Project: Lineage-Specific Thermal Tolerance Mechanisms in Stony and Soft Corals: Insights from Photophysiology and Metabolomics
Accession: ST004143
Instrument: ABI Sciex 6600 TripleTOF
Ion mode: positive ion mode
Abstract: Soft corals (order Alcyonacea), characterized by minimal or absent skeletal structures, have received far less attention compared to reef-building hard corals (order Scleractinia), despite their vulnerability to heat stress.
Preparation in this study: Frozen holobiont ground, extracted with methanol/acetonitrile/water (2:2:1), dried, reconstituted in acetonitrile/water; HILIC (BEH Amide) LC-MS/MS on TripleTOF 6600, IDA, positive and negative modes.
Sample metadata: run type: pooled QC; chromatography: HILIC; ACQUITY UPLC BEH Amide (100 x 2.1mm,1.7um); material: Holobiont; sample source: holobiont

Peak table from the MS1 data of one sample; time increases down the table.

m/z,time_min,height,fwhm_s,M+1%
337.103,2.98,3.6e6,13,-
301.216,2.98,3.3e6,5,-
804.330,2.98,3.1e6,18,42
811.325,2.98,2.9e6,3,-
797.309,2.98,2.7e6,8,-
654.251,2.98,2.3e6,19,-
319.227,2.98,2.1e6,3,-
547.214,2.98,1.9e6,8,-
543.230,2.98,1.9e6,17,-
338.098,2.98,1.9e6,3,-
349.273,2.98,1.9e6,7,-
509.197,2.98,1.7e6,18,-
561.228,2.98,1.7e6,9,-
681.290,2.98,1.7e6,18,-
647.257,2.98,1.5e6,14,-
552.061,2.98,1.5e6,17,-
424.171,2.98,1.5e6,13,-
572.246,2.98,1.4e6,6,-
649.272,2.98,1.4e6,3,-
353.134,2.98,1.4e6,12,-
701.559,2.98,1.3e6,3,-
574.467,2.98,1.2e6,3,-
419.166,2.98,1.2e6,7,-
533.198,2.98,1.1e6,5,-
765.283,2.98,1.1e6,28,-
764.522,2.98,1.1e6,3,-
279.174,2.98,1.1e6,14,-
713.067,2.99,4.0e6,11,-
761.520,2.99,2.7e6,4,53
715.064,2.99,2.3e6,17,36
377.156,2.99,1.9e6,6,-
504.348,2.99,1.8e6,8,-
338.050,2.99,1.5e6,13,-
874.073,2.99,1.4e6,13,-
472.363,3.00,3.6e6,3,26
340.047,3.00,1.3e6,22,-
554.058,3.00,1.2e6,16,-
508.193,3.01,6.3e6,14,-
524.409,3.01,4.9e6,3,40
351.119,3.01,3.4e6,13,-
651.250,3.01,3.2e6,28,-
672.261,3.01,3.0e6,7,-
633.241,3.01,2.9e6,13,-
410.233,3.01,2.8e6,11,-
640.234,3.01,2.7e6,8,40
115.123,3.01,2.3e6,9,-
674.365,3.01,2.3e6,8,-
635.257,3.01,2.2e6,8,-
660.253,3.01,2.2e6,7,-
428.243,3.01,2.0e6,7,-
550.223,3.01,1.8e6,19,-
553.059,3.01,1.7e6,15,-
535.280,3.01,1.7e6,4,-
430.190,3.01,1.7e6,9,-
517.193,3.01,1.6e6,9,-
873.074,3.01,1.4e6,10,-
339.155,3.01,1.4e6,5,-
630.339,3.01,1.4e6,7,-
378.129,3.01,1.4e6,12,-
277.082,3.01,1.2e6,8,-
597.317,3.01,1.2e6,6,-
251.179,3.01,1.0e6,11,-
788.672,3.01,9.8e5,10,-
540.219,3.02,1.6e7,13,-
415.171,3.02,1.4e7,11,18
297.185,3.02,1.0e7,11,23
604.372,3.02,6.8e6,4,39
384.176,3.02,6.5e6,11,-
561.366,3.02,6.2e6,4,-
637.368,3.02,3.5e6,4,61
384.149,3.02,3.4e6,24,-
508.376,3.02,3.1e6,3,-
140.595,3.02,3.0e6,3,-
612.374,3.02,2.4e6,4,-
558.230,3.02,2.3e6,11,-
791.318,3.02,2.1e6,17,-
392.145,3.02,1.9e6,7,-
336.165,3.02,1.9e6,5,-
505.290,3.02,1.8e6,6,-
712.068,3.02,1.7e6,11,-
347.194,3.02,1.5e6,3,-
272.113,3.02,1.4e6,13,-
517.361,3.02,1.3e6,9,-
140.845,3.02,1.3e6,3,-
570.352,3.02,1.2e6,7,-
73.919,3.02,1.2e6,7,-
140.591,3.02,1.2e6,3,-
650.269,3.02,1.1e6,5,-
274.103,3.02,1.1e6,3,-
178.134,3.03,1.1e7,3,-
538.373,3.03,8.3e6,4,37
239.186,3.03,6.8e6,2,-
503.344,3.03,5.2e6,11,-
400.171,3.03,2.6e6,13,-
188.128,3.03,2.2e6,3,-
686.276,3.03,2.1e6,5,-
674.266,3.03,2.1e6,5,-
714.066,3.03,1.7e6,15,-
412.248,3.03,1.6e6,7,-
179.041,3.03,1.5e6,18,-
579.306,3.03,1.4e6,12,-
597.342,3.03,1.3e6,5,-
709.073,3.03,1.2e6,17,-
182.045,3.03,1.1e6,13,-
366.264,3.03,1.1e6,3,-
446.347,3.04,4.9e6,3,26
102.128,3.04,2.8e6,8,-
550.373,3.04,2.1e6,4,-
553.258,3.04,1.7e6,5,-
344.279,3.04,1.7e6,4,-
154.050,3.04,1.1e6,17,-
875.071,3.04,1.1e6,11,-
466.352,3.05,8.7e6,3,25
494.361,3.05,8.4e6,3,29
464.337,3.05,6.8e6,4,39
315.195,3.05,4.1e6,11,-
299.200,3.05,3.5e6,11,-
370.161,3.05,2.6e6,9,-
711.070,3.05,2.1e6,23,-
98.984,3.05,2.1e6,3,-
426.322,3.05,1.3e6,5,-
226.071,3.05,1.0e6,3,-
516.390,3.07,5.1e6,3,29
342.264,3.07,4.2e6,3,-
627.535,3.07,3.3e6,9,43
315.119,3.08,9.4e6,3,12
514.374,3.08,7.0e6,3,30
480.345,3.08,5.9e6,3,28
335.183,3.08,4.3e6,3,-
504.390,3.08,2.4e6,3,-
317.134,3.08,1.3e6,6,-
462.321,3.08,1.2e6,5,-
493.237,3.09,3.3e6,4,31
283.092,3.09,2.2e6,3,-
475.226,3.09,1.1e6,3,-
251.066,3.09,1.0e6,4,-
294.315,3.10,2.4e6,3,-
488.312,3.10,2.2e6,4,-
524.276,3.10,1.2e6,5,-
279.243,3.10,1.1e6,9,-
429.187,3.11,8.2e6,12,-
512.359,3.11,6.4e6,4,34
541.222,3.11,4.5e6,13,18
231.098,3.11,2.8e6,7,-
447.197,3.11,2.7e6,11,-
535.204,3.11,2.5e6,14,-
146.980,3.11,2.3e6,19,-
324.083,3.11,2.3e6,3,-
365.134,3.11,1.3e6,17,-
464.167,3.11,1.2e6,13,-
385.180,3.11,1.2e6,13,-
434.185,3.11,1.1e6,6,-
121.040,3.11,1.0e6,3,-
779.299,3.11,9.9e5,28,-
510.342,3.12,7.8e6,3,34
452.314,3.12,6.0e6,3,26
340.248,3.12,5.2e6,3,21
144.982,3.12,4.2e6,35,-
488.358,3.12,2.6e6,3,-
361.274,3.12,1.9e6,3,-
503.296,3.12,1.2e6,3,-
113.046,3.12,1.2e6,11,-
544.340,3.13,1.3e7,3,30
270.156,3.13,3.2e6,3,-
129.066,3.13,2.3e6,41,-
442.353,3.13,1.4e6,5,-
166.072,3.13,1.3e6,8,-
386.156,3.13,9.6e5,6,-
268.104,3.14,1.4e7,7,9
576.354,3.14,8.5e6,6,42
538.424,3.14,2.7e6,3,-
546.355,3.14,2.5e6,3,-
275.074,3.14,1.8e6,3,-
450.199,3.14,1.6e6,3,-
486.309,3.14,1.4e6,3,-
123.067,3.14,1.3e6,73,-
127.073,3.14,1.3e6,48,-
272.124,3.14,1.1e6,18,-
214.109,3.14,9.7e5,73,-
522.356,3.15,1.6e7,4,30
156.150,3.15,2.1e6,11,-
444.369,3.15,2.0e6,7,-
542.324,3.15,1.7e6,4,-
430.353,3.15,1.5e6,5,-
187.098,3.15,1.5e6,78,-
245.113,3.15,1.3e6,14,-
440.338,3.15,1.2e6,3,-
610.432,3.16,5.4e6,3,35
361.161,3.16,2.2e6,15,-
467.226,3.16,2.2e6,5,-
182.140,3.16,1.7e6,3,-
438.321,3.16,1.4e6,5,-
305.719,3.16,1.3e6,3,-
299.160,3.16,1.1e6,4,-
103.050,3.16,1.0e6,47,-
321.167,3.18,1.2e7,3,-
363.140,3.18,9.5e6,7,14
524.408,3.18,7.2e6,3,28
462.343,3.18,4.8e6,3,-
453.210,3.18,3.3e6,3,-
480.331,3.18,2.3e6,3,-
123.040,3.18,2.0e6,5,-
409.122,3.18,1.2e6,7,-
199.098,3.18,1.2e6,86,-
140.093,3.18,1.0e6,81,-
108.056,3.19,4.2e6,50,-
277.139,3.19,2.9e6,3,-
301.042,3.19,2.5e6,4,-
418.182,3.19,1.9e6,8,-
538.374,3.19,1.9e6,4,-
552.278,3.19,1.7e6,3,-
185.082,3.19,1.2e6,71,-
172.087,3.19,1.1e6,108,-
189.113,3.19,1.1e6,86,-
85.051,3.19,1.1e6,71,-
202.046,3.19,1.0e6,3,-
152.082,3.19,1.0e6,48,-
592.349,3.19,1.0e6,4,-
625.506,3.19,9.7e5,3,-
314.233,3.20,1.5e7,3,18
532.374,3.20,6.6e6,4,27
518.494,3.20,4.3e6,4,39
290.123,3.20,4.2e6,3,-
643.518,3.20,4.2e6,4,37
592.383,3.20,2.7e6,4,45
518.323,3.20,2.7e6,4,21
216.123,3.20,2.4e6,3,-
535.241,3.20,2.0e6,5,31
588.374,3.20,1.4e6,3,-
174.078,3.20,1.4e6,48,-
500.483,3.20,1.1e6,3,-
610.360,3.20,9.7e5,5,-
522.392,3.21,9.6e6,3,33
428.337,3.21,6.9e6,3,26
198.124,3.21,3.0e6,4,-
303.119,3.21,2.8e6,8,-
126.066,3.21,2.4e6,13,-
186.077,3.21,1.4e6,42,-
81.045,3.21,1.1e6,46,-
101.107,3.21,1.1e6,13,-
416.337,3.22,5.8e6,5,28
628.443,3.22,2.8e6,5,36
174.124,3.22,2.1e6,3,-
176.093,3.22,2.0e6,43,-
494.325,3.22,1.9e6,4,-
508.377,3.22,1.7e6,5,31
417.173,3.22,1.6e6,7,-
415.157,3.22,1.5e6,5,-
502.293,3.23,4.7e6,3,27
582.401,3.23,3.5e6,7,38
180.102,3.23,2.5e6,4,-
412.306,3.23,2.5e6,6,25
518.359,3.23,1.4e6,3,-
203.103,3.23,1.0e6,7,-
254.161,3.24,5.4e6,7,12
414.322,3.24,4.1e6,4,28
209.151,3.25,8.4e6,3,-
450.334,3.25,6.4e6,4,25
330.166,3.25,4.1e6,6,-
432.324,3.25,2.2e6,4,-
194.118,3.25,1.9e6,5,-
242.161,3.25,1.7e6,3,-
351.301,3.26,1.3e7,5,23
100.112,3.26,8.7e6,8,8
319.114,3.26,3.3e6,4,-
480.309,3.26,2.7e6,4,24
300.192,3.26,2.3e6,3,-
266.211,3.26,1.7e6,5,-
158.118,3.26,1.1e6,5,-
312.217,3.27,8.1e6,3,17
410.290,3.27,2.6e6,5,25
538.262,3.27,2.5e6,3,27
210.080,3.27,1.5e6,4,-
406.154,3.29,2.8e6,5,-
561.861,3.29,1.7e6,3,-
468.345,3.30,1.1e7,3,27
112.051,3.30,8.3e6,5,-
74.097,3.30,2.9e6,42,-
178.109,3.30,9.6e5,101,-
277.139,3.31,9.9e6,3,12
400.306,3.31,2.2e6,5,24
201.087,3.31,2.0e6,21,-
132.102,3.32,1.4e7,4,6
219.098,3.32,1.1e7,23,-
427.390,3.32,4.9e6,3,28
402.322,3.32,2.0e6,7,28
454.330,3.32,1.6e6,3,-
256.166,3.32,1.5e6,3,-
600.411,3.32,1.4e6,5,-
394.343,3.33,1.4e7,5,25
174.124,3.33,1.2e7,3,-
349.285,3.33,1.8e6,6,26
178.134,3.34,1.3e7,3,11
214.166,3.34,4.5e6,3,-
112.087,3.34,4.4e6,4,-
141.102,3.34,3.9e6,7,-
415.157,3.34,1.9e6,5,-
659.513,3.34,1.9e6,4,40
534.488,3.34,1.5e6,4,-
70.065,3.34,1.4e6,3,-
155.082,3.34,1.1e6,4,-
143.129,3.34,1.1e6,3,-
188.128,3.35,2.4e6,4,-
413.374,3.35,2.3e6,3,-
418.182,3.36,2.1e6,7,20
508.291,3.36,1.4e6,3,-
124.024,3.37,1.4e7,16,-
142.035,3.37,1.4e7,16,-
299.160,3.37,8.5e6,3,15
709.257,3.37,2.1e6,7,36
266.069,3.37,1.7e6,5,-
202.071,3.37,1.0e6,7,-
399.358,3.39,6.5e6,3,24
388.306,3.39,5.9e6,3,26
386.290,3.39,5.8e6,3,22
347.183,3.39,2.9e6,3,-
174.149,3.40,5.6e6,4,9
195.135,3.40,5.1e6,3,-
440.205,3.40,2.3e6,7,20
115.123,3.40,1.3e6,13,-
88.112,3.41,3.3e6,3,-
398.290,3.41,2.3e6,5,27
592.348,3.41,1.2e6,4,-
968.659,3.42,1.7e6,4,53
247.129,3.42,1.5e6,3,-
436.215,3.42,1.2e6,10,31
384.275,3.43,4.0e6,4,27
166.055,3.43,1.2e6,17,-
124.024,3.44,1.5e7,5,-
695.242,3.44,2.7e6,7,29
940.628,3.44,1.4e6,4,-
382.259,3.44,1.1e6,4,-
286.201,3.45,1.3e7,3,15
124.087,3.45,1.1e7,5,7
256.166,3.45,7.0e6,3,-
434.339,3.45,3.9e6,3,28
263.124,3.45,2.2e6,3,-
305.318,3.47,2.1e6,3,46
233.113,3.47,1.5e6,3,-
352.098,3.47,1.3e6,5,-
182.045,3.49,7.3e6,5,9
140.034,3.49,7.0e6,5,-
455.189,3.49,5.7e6,3,23
254.100,3.49,5.7e6,5,11
154.014,3.49,4.8e6,5,-
250.080,3.49,3.4e6,4,-
168.124,3.49,3.1e6,3,-
185.044,3.49,3.1e6,5,-
222.074,3.49,3.0e6,5,-
286.176,3.49,2.8e6,3,-
266.064,3.49,2.7e6,5,-
358.098,3.49,2.6e6,6,24
122.024,3.49,2.1e6,5,-
412.107,3.49,2.0e6,4,30
339.104,3.49,1.9e6,5,20
192.105,3.49,1.8e6,3,-
259.081,3.49,1.8e6,5,-
357.114,3.49,1.3e6,5,-
330.116,3.49,1.3e6,5,-
314.064,3.49,1.3e6,5,-
199.060,3.49,1.3e6,5,-
157.050,3.49,1.2e6,4,-
228.098,3.49,1.2e6,5,-
171.029,3.49,1.2e6,5,-
266.054,3.49,1.1e6,5,-
213.076,3.49,1.0e6,5,-
382.281,3.49,1.0e6,3,-
387.108,3.49,1.0e6,5,-
244.082,3.50,2.5e6,5,-
314.108,3.50,2.1e6,5,26
136.003,3.50,1.5e6,5,-
482.347,3.50,1.3e6,9,32
392.138,3.50,1.2e6,4,-
200.093,3.50,1.2e6,61,-
467.225,3.51,5.1e6,3,22
297.185,3.51,1.9e6,9,-
228.145,3.51,1.0e6,3,-
584.209,3.52,2.6e6,5,29
452.808,3.52,2.5e6,6,58
372.274,3.52,1.1e6,6,-
152.071,3.53,2.4e6,4,-
677.373,3.53,1.5e6,3,-
101.107,3.53,1.1e6,15,-
307.224,3.54,3.8e6,6,20
84.045,3.54,1.2e6,17,-
692.386,3.54,1.1e6,3,-
102.055,3.54,1.0e6,19,-
697.341,3.55,4.6e6,3,39
351.253,3.55,3.1e6,3,25
666.455,3.55,3.1e6,3,64
220.012,3.55,2.0e6,4,-
695.325,3.55,1.6e6,4,39
235.990,3.55,1.6e6,5,-
247.092,3.55,1.5e6,3,-
261.039,3.55,1.4e6,4,-
124.039,3.56,1.4e7,4,6
198.080,3.56,5.3e6,10,-
404.166,3.56,4.6e6,9,18
160.097,3.56,3.4e6,19,-
294.229,3.56,2.4e6,5,-
